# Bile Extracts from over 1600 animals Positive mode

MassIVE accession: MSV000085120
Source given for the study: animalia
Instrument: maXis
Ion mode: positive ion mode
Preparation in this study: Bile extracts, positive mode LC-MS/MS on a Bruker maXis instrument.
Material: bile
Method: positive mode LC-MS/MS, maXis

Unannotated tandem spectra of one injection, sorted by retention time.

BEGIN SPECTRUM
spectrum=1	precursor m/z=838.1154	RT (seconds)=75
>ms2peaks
144.0802:329
145.0806:92
217.0965:342
218.0994:59
622.0304:999
623.0117:163
END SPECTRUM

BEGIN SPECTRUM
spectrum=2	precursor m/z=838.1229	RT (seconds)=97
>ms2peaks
144.0792:305
217.0973:358
218.0944:41
622.0291:999
623.0295:150
END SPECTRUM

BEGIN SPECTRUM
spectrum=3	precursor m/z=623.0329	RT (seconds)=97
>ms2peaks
331.9533:134
393.9709:224
413.9771:136
455.9876:177
475.9935:233
477.9892:382
540.0060:999
541.0087:133
558.0154:337
623.0311:849
END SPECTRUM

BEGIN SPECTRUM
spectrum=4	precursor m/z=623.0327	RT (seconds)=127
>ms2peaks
393.9687:222
413.9754:155
415.9706:144
455.9867:183
475.9954:229
477.9896:378
540.0073:999
541.0082:122
558.0176:335
623.0319:856
END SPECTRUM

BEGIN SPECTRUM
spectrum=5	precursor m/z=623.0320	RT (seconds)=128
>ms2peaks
331.9506:136
393.9701:235
413.9777:168
455.9878:206
475.9921:236
477.9883:380
540.0060:999
541.0098:138
558.0187:331
623.0323:839
END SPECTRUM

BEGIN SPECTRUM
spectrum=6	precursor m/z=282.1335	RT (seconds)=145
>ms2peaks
108.0429:115
110.0704:414
111.0724:104
119.0466:174
136.0760:999
137.0793:192
156.0777:858
206.0391:135
235.1123:357
253.1243:328
END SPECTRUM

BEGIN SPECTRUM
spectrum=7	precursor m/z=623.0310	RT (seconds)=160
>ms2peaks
393.9674:233
413.9769:146
415.9689:149
455.9858:182
475.9953:240
477.9906:390
540.0062:999
541.0103:123
558.0173:309
623.0326:932
END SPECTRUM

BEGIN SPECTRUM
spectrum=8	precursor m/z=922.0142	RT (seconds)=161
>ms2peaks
301.0711:290
302.0462:27
302.0741:33
303.0768:38
565.9612:11
595.5266:9
677.9126:12
677.9896:10
789.9619:29
922.0125:999
END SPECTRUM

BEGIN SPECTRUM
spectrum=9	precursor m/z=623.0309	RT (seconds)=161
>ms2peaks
331.9528:122
393.9701:268
413.9777:167
415.9715:155
455.9879:225
475.9926:246
477.9901:420
540.0066:999
558.0161:396
623.0331:970
END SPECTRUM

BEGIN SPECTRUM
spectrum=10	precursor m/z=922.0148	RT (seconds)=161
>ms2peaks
226.0284:11
300.9781:12
301.0683:200
302.0792:30
303.0662:16
565.9469:9
678.0044:11
789.9324:13
789.9945:27
922.0117:999
END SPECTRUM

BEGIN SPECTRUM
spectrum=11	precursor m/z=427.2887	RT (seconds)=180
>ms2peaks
116.0684:293
136.0747:503
169.1279:190
185.1659:999
186.1758:106
187.1433:124
197.1328:131
213.1592:617
215.1387:375
229.1519:615
END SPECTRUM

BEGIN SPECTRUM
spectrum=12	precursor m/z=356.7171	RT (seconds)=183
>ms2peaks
140.0779:103
185.1039:145
195.0744:107
201.1194:106
211.1470:254
229.1536:292
253.1179:114
253.1673:999
270.1949:321
282.1923:106
END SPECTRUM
